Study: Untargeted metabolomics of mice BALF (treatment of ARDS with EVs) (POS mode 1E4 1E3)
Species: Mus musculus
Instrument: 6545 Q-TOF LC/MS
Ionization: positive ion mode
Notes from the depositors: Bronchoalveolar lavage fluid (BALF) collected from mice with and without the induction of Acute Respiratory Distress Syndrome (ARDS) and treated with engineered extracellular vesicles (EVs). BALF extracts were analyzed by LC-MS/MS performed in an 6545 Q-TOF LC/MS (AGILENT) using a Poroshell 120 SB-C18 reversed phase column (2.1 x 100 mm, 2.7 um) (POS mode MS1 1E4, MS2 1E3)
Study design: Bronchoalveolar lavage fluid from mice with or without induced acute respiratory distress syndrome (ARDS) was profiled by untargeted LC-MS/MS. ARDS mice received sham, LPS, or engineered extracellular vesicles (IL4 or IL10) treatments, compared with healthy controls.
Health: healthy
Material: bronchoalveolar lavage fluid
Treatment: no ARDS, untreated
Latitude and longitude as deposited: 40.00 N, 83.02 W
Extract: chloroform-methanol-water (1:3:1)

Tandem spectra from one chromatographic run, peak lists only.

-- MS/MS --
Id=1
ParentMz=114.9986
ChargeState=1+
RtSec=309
m/e|Abund
54.9867|54
55.0541|87
55.9343|81
56.9651|999
58.9529|207
68.9818|860
70.9958|68
76.9274|75
83.0482|49
86.9527|97
102.9464|143

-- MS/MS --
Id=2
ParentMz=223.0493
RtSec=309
m/e|Abund
75.0010|23
133.0459|53
173.0491|54
173.8840|24
187.0833|33
190.9062|22
191.0860|433
204.8861|52
204.9438|21
205.0423|20
205.0578|34
223.0490|999

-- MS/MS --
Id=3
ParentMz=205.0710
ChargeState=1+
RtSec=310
m/e|Abund
60.9873|151
83.0201|138
84.9584|578
88.9818|200
99.0116|220
100.0303|77
100.9901|123
101.0285|619
106.9900|136
112.9903|106
124.9641|422
130.8872|68
140.9194|72
140.9599|168
141.0606|169
141.9909|81
147.0217|206
152.9812|123
154.9752|999
159.0665|150
160.9173|123
160.9402|91
161.9207|132
161.9422|78
168.9902|260
172.9883|85
173.9839|79
187.0035|169

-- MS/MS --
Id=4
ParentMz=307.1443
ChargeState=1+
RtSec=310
m/e|Abund
68.9940|57
83.0459|106
96.9965|52
115.0059|296
130.0405|97
155.0691|44
157.0852|55
170.9015|89
171.0309|196
173.0495|999
177.0326|134
182.8747|159
202.9804|161
213.9149|71
220.8813|95
222.9392|58
223.8338|141
231.0105|76
238.9277|47
243.8904|150
249.1006|109
250.0084|55
252.8990|54
257.1007|292
271.9591|91
275.1060|187
278.8915|62
293.8496|75

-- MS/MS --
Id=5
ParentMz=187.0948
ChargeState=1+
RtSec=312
m/e|Abund
69.0707|113
74.0583|149
82.0305|265
90.9565|225
111.0932|192
112.1003|207
114.0912|207
118.9215|130
136.9314|472
136.9805|81
137.0333|37
145.0789|21
154.1197|80
173.0521|277
187.0943|999

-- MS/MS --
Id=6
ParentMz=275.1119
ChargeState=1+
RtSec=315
m/e|Abund
58.9604|74
84.9598|27
121.0059|90
140.9568|106
148.0576|22
161.0500|52
171.0349|90
171.9084|32
177.0393|86
179.0589|18
179.9988|71
180.9960|52
182.9288|60
192.9371|27
199.0028|28
206.9826|83
210.8314|99
212.9049|154
218.8802|32
220.8837|35
224.9061|143
229.1254|83
231.0868|71
238.9229|40
243.0842|180
254.9086|18
257.0352|50
275.1099|999

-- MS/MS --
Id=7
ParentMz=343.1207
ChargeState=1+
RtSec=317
m/e|Abund
56.9637|97
157.0824|148
171.0298|132
173.0490|649
209.0258|999
210.0307|93
247.0841|57
275.0775|44
307.1440|366
343.1222|51

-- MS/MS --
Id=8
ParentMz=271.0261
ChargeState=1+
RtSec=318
m/e|Abund
56.9641|258
76.9268|181
84.9565|100
113.0268|143
115.0064|332
118.9203|215
128.9814|159
131.9458|127
136.9301|577
138.9626|159
153.0509|87
157.0847|308
161.0073|95
166.0932|85
173.0491|464
178.8976|129
191.0059|176
191.9283|100
193.0182|107
196.9152|88
204.8612|97
206.9823|132
210.8731|103
220.9274|258
221.0082|166
224.9164|154
242.9604|137
271.0269|999

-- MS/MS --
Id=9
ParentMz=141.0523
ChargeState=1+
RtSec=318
m/e|Abund
59.0068|435
68.9811|457
74.9330|275
76.9274|999
79.0136|992
82.9596|195
89.0175|285
107.0052|204
118.9196|259
122.9136|359
122.9904|339
123.9828|462

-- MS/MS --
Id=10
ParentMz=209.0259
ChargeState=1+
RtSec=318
m/e|Abund
55.0536|319
56.9627|48
57.9294|107
70.9817|263
84.9600|446
85.0607|49
85.9621|55
90.9001|305
90.9867|191
96.9948|102
105.0725|72
109.0664|255
110.9740|342
112.9910|738
115.0169|384
139.0361|44
139.9637|52
160.9661|160
164.1036|147
170.9348|61
171.0344|696
172.9358|514
172.9511|235
173.0500|999
176.9644|294
177.0126|68
190.9629|68
191.0496|248

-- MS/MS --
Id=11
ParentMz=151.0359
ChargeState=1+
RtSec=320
m/e|Abund
60.9862|212
64.9491|86
68.9820|127
73.0048|320
75.0004|73
76.9292|64
82.9441|107
82.9955|188
86.9533|104
88.9649|74
88.9986|935
90.9564|178
101.0055|47
103.0145|999
104.9365|145
104.9936|95
106.9793|145
107.9342|44
108.9296|66
109.9376|69
118.9772|42
119.0105|61
122.9397|41
133.0240|565
133.0470|181

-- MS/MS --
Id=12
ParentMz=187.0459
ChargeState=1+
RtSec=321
m/e|Abund
56.9653|58
58.9607|46
68.9813|999
74.9320|109
76.9271|64
81.0030|113
83.0478|101
84.9598|115
86.9896|84
95.0102|143
97.0527|48
109.0633|94
113.0083|104
118.9225|102
122.9517|83
123.0446|77
125.0433|77
136.9319|633
138.9793|92
139.0094|112
141.0371|124
154.1253|156
154.9759|319
156.9775|47
168.9903|226

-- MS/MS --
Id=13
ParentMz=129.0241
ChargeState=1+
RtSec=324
m/e|Abund
55.0532|215
55.9341|79
56.9416|179
56.9631|185
58.9587|68
68.9403|72
68.9817|597
72.9371|135
76.9968|60
77.0363|74
79.0127|326
83.0112|276
83.0674|71
84.9568|207
85.0130|184
85.0206|139
89.0143|49
92.9764|104
93.0690|116
95.0133|131
95.0487|232
97.0040|999
97.0643|143
100.9327|184
100.9502|96
100.9918|77
103.9700|109
122.9171|131

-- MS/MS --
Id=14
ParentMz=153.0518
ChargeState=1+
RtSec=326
m/e|Abund
60.9496|580
60.9648|98
62.9822|105
68.9833|394
74.9319|752
84.9588|519
88.9523|999
92.9785|609
102.9427|299
104.9587|282
105.0093|122
107.9451|47
116.9346|85
120.9528|647
122.9715|284

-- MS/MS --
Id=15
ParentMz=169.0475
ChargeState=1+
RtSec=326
m/e|Abund
56.9643|51
90.9494|133
95.0097|57
99.0812|99
104.9302|76
107.0345|79
112.9709|153
118.9205|721
119.0091|560
120.0795|66
122.9287|98
123.0013|56
133.0237|106
136.9314|999
136.9541|163
138.9445|52
151.0237|42

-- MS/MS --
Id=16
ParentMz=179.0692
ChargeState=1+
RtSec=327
m/e|Abund
56.9425|89
68.9795|128
71.0004|100
74.9305|208
82.9818|116
83.0072|83
84.9577|225
86.9536|241
88.9689|617
88.9939|95
100.9316|158
101.0063|161
117.0295|549
118.9200|184
118.9841|677
127.0035|76
130.9516|180
131.0081|999
134.9123|86
136.1117|183
143.0394|103
147.0030|435
147.0203|137
148.0005|143
150.1112|69
160.9382|493
161.0261|357
161.1171|158

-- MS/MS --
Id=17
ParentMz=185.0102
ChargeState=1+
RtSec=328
m/e|Abund
56.9655|117
74.9288|71
84.9594|49
88.9658|41
106.9747|198
120.9548|361
120.9938|40
121.9590|75
122.9687|377
123.0101|777
124.9716|66
125.0578|48
133.8332|83
134.8812|102
134.9764|41
135.0173|129
136.9312|89
136.9517|62
136.9832|999
138.9632|64
140.9485|125
141.0227|89
152.9024|167
152.9786|449
153.0222|178
154.9960|122
167.0005|464
167.0482|70

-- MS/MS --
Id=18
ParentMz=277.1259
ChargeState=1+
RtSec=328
m/e|Abund
61.0410|47
84.9592|118
100.9550|94
124.9908|244
127.0233|65
131.0439|44
140.9835|54
145.0152|63
145.0710|96
166.9968|81
167.0524|56
168.9798|59
180.9465|52
186.9884|52
189.0432|108
212.9154|77
213.0041|54
226.9067|57
230.8353|51
230.9387|95
230.9774|69
240.8706|90
245.1006|82
249.0841|111
258.9148|65
259.1150|999
259.9581|50
277.1257|734

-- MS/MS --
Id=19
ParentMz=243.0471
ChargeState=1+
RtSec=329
m/e|Abund
68.0459|92
84.9599|935
86.0937|154
88.9724|423
124.1163|350
134.9086|278
153.8911|479
162.8943|121
162.9382|170
162.9519|72
163.8946|364
163.9828|139
178.8805|243
184.8280|125
190.8960|163
192.8431|291
196.9109|169
197.8786|698
199.0507|674
210.9045|471
215.8948|732
215.9553|49
224.9088|232
224.9326|369
224.9724|127
243.0489|999

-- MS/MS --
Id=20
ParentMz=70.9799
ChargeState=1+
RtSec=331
m/e|Abund
52.7304|279
70.9798|999

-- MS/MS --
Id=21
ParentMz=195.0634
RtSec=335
m/e|Abund
80.0486|90
84.9577|223
98.0661|50
98.0776|45
116.9850|146
130.9688|118
132.0458|72
132.1239|19
148.9589|42
150.8702|39
162.9486|141
162.9929|137
176.9542|72
177.0322|36
195.0625|999

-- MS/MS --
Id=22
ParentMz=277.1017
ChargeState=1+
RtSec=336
m/e|Abund
56.9640|331
58.0630|121
83.0198|117
84.9585|150
100.9916|939
124.9904|323
131.0372|137
145.0167|784
148.0595|176
150.9685|131
151.0249|220
169.0150|167
170.9217|144
172.0435|264
189.0439|835
197.0083|239
198.9819|132
203.0565|136
209.8286|149
213.0436|167
214.9128|106
217.8581|130
226.9036|162
233.0692|999
256.9139|118
258.8781|87
259.0829|162
259.1160|520

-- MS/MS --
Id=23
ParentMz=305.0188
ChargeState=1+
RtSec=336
m/e|Abund
84.9957|298
98.9736|54
104.0670|49
146.9959|81
150.9737|255
153.0239|56
169.0171|361
179.0020|124
197.0121|814
198.9908|171
199.0919|70
215.0216|99
254.9107|49
254.9318|59
261.1333|165
268.8961|80
268.9174|77
276.9078|51
287.1279|999

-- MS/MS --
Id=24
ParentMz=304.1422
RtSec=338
m/e|Abund
173.0129|26
184.0015|16
197.0114|131
199.9305|14
215.0220|109
240.8879|30
259.0116|259
259.2728|19
268.8142|28
269.9228|82
271.8414|31
271.8779|11
271.9245|27
272.9166|24
274.9454|15
279.9210|51
283.1651|17
285.9263|47
285.9791|18
286.0226|40
286.1319|27
286.8757|30
286.9326|44
286.9867|20
287.0085|23
295.2049|43
295.8917|20
304.1420|999

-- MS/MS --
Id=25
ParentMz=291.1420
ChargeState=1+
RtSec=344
m/e|Abund
139.0061|45
217.0905|126
259.1156|999
260.1129|57
291.1417|316

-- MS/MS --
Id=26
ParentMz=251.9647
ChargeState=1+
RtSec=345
m/e|Abund
55.9314|42
65.9620|133
84.9571|522
141.9955|59
161.9703|695
190.9460|120
205.9596|999
213.9666|77
251.9648|44

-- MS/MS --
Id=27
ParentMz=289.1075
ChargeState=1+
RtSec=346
m/e|Abund
78.9850|26
84.9596|149
112.9711|66
127.0199|30
140.0463|86
149.0056|19
151.0435|40
161.9650|88
181.0344|19
183.0139|80
184.8312|77
193.0500|63
196.9940|95
197.0419|56
207.9946|47
220.9368|161
221.8257|94
221.9195|101
224.9084|60
226.8999|51
234.8883|42
236.8529|27
238.9833|26
243.0457|29
245.0954|51
257.1041|30
270.9335|58
289.1087|999

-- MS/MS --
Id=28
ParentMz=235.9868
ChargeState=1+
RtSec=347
m/e|Abund
61.0393|210
109.9592|142
126.0208|145
127.0196|65
144.0266|111
149.9968|134
171.8488|185
174.1159|59
183.9018|341
187.8982|194
189.9814|999
199.9639|56
200.1389|44
218.1549|56

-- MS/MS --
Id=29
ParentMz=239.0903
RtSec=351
m/e|Abund
80.0475|130
179.0620|25
192.9662|10
206.8819|180
206.9811|28
220.8613|112
220.9371|99
239.0884|999

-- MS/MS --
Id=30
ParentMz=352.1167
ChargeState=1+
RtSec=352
m/e|Abund
112.9890|73
155.0356|35
160.9903|39
166.0543|24
176.9542|587
204.0001|430
214.1225|91
222.0110|301
223.0142|46
236.0275|149
237.9810|29
260.0234|28
262.0492|40
262.0931|26
278.0735|59
293.0359|81
302.9127|25
307.0536|107
320.8877|25
334.0991|39
352.1194|999

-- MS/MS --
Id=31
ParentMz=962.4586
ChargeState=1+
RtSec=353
m/e|Abund
336.1457|454
649.3020|999
650.3034|42
962.4576|257

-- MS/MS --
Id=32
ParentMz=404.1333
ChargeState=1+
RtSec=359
m/e|Abund
158.1538|45
182.9699|89
198.1468|174
290.0724|51
314.1632|115
336.1461|999
368.0807|56

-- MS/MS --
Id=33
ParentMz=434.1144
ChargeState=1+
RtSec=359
m/e|Abund
160.9866|126
276.1186|68
285.9974|148
314.1634|158
315.1681|80
336.1461|999
337.1456|129
342.0235|264
352.1114|105
353.0821|65
359.0310|169
360.0405|96
360.0657|127
367.2237|66
411.0601|49
416.0987|643
417.0980|57

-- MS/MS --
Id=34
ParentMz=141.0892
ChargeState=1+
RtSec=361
m/e|Abund
64.9336|166
66.9672|191
76.9268|416
77.0009|201
78.9823|65
79.0121|999
79.0410|53
82.9437|50
83.0485|399
90.9045|144
90.9753|96
94.9754|107
96.9282|206
120.9211|185
122.9040|196
122.9475|257
132.9480|217
134.1182|64
141.0888|141

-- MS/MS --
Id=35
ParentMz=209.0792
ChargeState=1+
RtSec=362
m/e|Abund
56.9635|999
57.0704|123
70.0674|199
84.9602|539
86.0103|56
102.0914|201
112.9907|466
123.0048|227
130.8865|339
134.9403|124
142.9331|106
146.9604|455
159.9716|182
161.0334|250
162.9364|125
163.0027|259
163.0142|205
164.9230|100
164.9410|252
166.8501|81
172.9350|203
172.9536|116
173.0540|71
176.9501|656
190.9438|208
204.0004|633
205.0090|321
209.0780|498

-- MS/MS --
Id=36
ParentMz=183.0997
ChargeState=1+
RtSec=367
m/e|Abund
57.0709|90
74.9314|89
118.9203|851
119.9679|44
122.9293|53
132.8845|48
132.9015|54
132.9820|67
133.9051|59
136.8974|126
136.9310|999
137.0601|92
137.0995|112
138.9147|367
139.0763|114
139.9206|92
140.9184|50
141.9826|190
147.0749|43
164.9347|104
164.9640|46
165.0842|99
183.0974|265

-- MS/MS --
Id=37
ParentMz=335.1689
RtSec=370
m/e|Abund
198.1493|7
221.1147|8
259.1147|10
292.9974|10
296.8088|16
299.3251|29
299.9856|5
302.9053|37
303.1400|19
303.3195|17
303.8510|15
303.8932|16
303.9158|32
314.2125|9
316.9338|6
316.9740|20
317.9312|7
317.9689|6
326.7009|27
326.8471|21
335.1673|999

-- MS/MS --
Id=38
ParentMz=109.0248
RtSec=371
m/e|Abund
57.0676|17
72.0055|50
76.9271|68
79.0140|115
83.9496|40
84.9604|132
90.9804|41
101.0089|38
109.0239|999

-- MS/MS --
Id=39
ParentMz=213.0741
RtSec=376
m/e|Abund
72.9363|72
141.0587|13
150.9501|28
152.9441|49
162.9381|17
163.0174|34
167.0387|62
180.8815|75
180.9451|219
180.9816|82
194.9098|27
194.9332|18
194.9647|56
194.9983|76
195.0172|15
195.0424|97
195.0666|9
197.8426|66
213.0733|999

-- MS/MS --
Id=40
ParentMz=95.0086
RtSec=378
m/e|Abund
64.9963|23
76.9301|75
76.9994|127
92.9911|34
95.0078|999

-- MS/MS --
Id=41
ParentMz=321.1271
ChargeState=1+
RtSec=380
m/e|Abund
63.0246|79
80.9488|113
100.9915|70
145.0166|156
147.9228|71
189.0443|780
190.0472|107
203.0596|88
220.8842|63
231.0539|77
233.0696|999
235.8239|50
238.9132|90
238.9652|76
257.0786|119
257.0953|55
257.8915|75
259.0864|145
270.8557|89
270.9070|50
277.0955|966
283.1183|46
284.8701|50
289.1272|85
303.1414|937

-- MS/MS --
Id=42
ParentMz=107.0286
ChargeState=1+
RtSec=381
m/e|Abund
59.0078|995
63.0030|68
69.9531|136
74.9307|999
75.0020|775
75.0274|42
77.0190|462
78.9262|202
78.9519|215
89.0163|279

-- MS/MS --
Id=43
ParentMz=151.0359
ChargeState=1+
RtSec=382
m/e|Abund
73.0022|159
74.9299|270
82.0639|256
84.9592|211
86.9610|113
88.9969|345
90.9022|56
103.0141|999
118.9641|353
118.9827|180
119.0094|94
121.0291|126
122.9477|131
133.0259|643
133.1139|42
134.0205|81
148.9572|79

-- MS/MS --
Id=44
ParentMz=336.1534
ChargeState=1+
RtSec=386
m/e|Abund
160.9846|67
174.0248|81
174.9692|54
192.0306|106
194.8593|93
198.1456|143
198.9104|69
203.0582|40
205.0510|82
206.0524|85
218.0167|104
229.9316|96
241.0526|62
250.9405|67
258.1148|82
262.8352|94
263.0526|46
268.8112|75
268.9163|72
270.9216|91
281.8687|47
288.9138|50
299.8994|79
300.8903|54
303.1420|79
304.1456|999
318.0859|89

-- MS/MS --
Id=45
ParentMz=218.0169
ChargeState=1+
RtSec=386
m/e|Abund
67.9776|325
84.9583|420
88.9521|245
95.9609|128
97.0648|446
110.9578|172
113.9626|319
122.9097|347
123.0463|279
144.0145|371
144.9952|60
145.0860|713
164.8777|331
164.8977|76
172.1340|145
174.0219|999
175.1219|161
185.2055|63
186.0014|169
187.9074|634
188.8221|81
189.9216|128
218.0145|210

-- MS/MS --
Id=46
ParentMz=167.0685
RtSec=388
m/e|Abund
84.9593|16
93.0149|40
98.9866|48
120.9748|14
134.8863|72
134.9601|137
135.0292|40
135.0482|12
136.8998|8
136.9835|36
148.9608|31
150.9553|11
151.0665|62
167.0684|999

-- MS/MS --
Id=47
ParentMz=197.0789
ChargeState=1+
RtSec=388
m/e|Abund
69.9840|447
83.0085|922
84.0890|138
84.9577|820
87.0196|297
102.9695|473
102.9883|128
118.9213|999
118.9615|539
120.9820|293
123.0414|312
136.9751|155
146.9321|410
146.9604|686
147.0061|440
148.9638|169
155.1064|335
161.0412|100
161.1638|610
164.9036|258
164.9446|561
164.9675|342
166.9737|149
178.9283|499
178.9428|384
178.9700|373
179.0389|394
197.0782|317

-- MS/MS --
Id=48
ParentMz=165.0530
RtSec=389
m/e|Abund
88.9693|175
103.0142|89
132.8982|140
132.9586|999
132.9917|56
133.0326|167
134.9187|56
136.9382|57
147.0030|90
147.0404|56
155.9203|61
165.0519|602

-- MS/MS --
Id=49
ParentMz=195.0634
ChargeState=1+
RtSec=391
m/e|Abund
58.0630|84
59.0618|43
68.9807|50
70.0355|58
84.9601|999
109.0280|76
119.0067|43
130.9993|131
133.0020|80
144.9360|81
150.8663|127
150.9277|56
177.0316|62

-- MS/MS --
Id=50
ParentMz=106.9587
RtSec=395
m/e|Abund
74.9312|999
75.0031|169
77.0169|309
88.9519|258
89.0182|273
97.9603|134
106.9580|389

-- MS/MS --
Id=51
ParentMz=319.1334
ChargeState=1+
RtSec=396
m/e|Abund
57.0338|71
73.0630|50
145.0175|119
152.9820|69
157.0256|45
183.0185|68
188.0673|90
189.0438|217
195.9270|58
233.0701|314
237.8761|67
244.8876|48
250.9082|72
254.9357|63
268.9216|102
280.8792|56
282.8846|52
286.9227|77
287.1107|999
288.1227|55
300.9390|52
301.1220|53
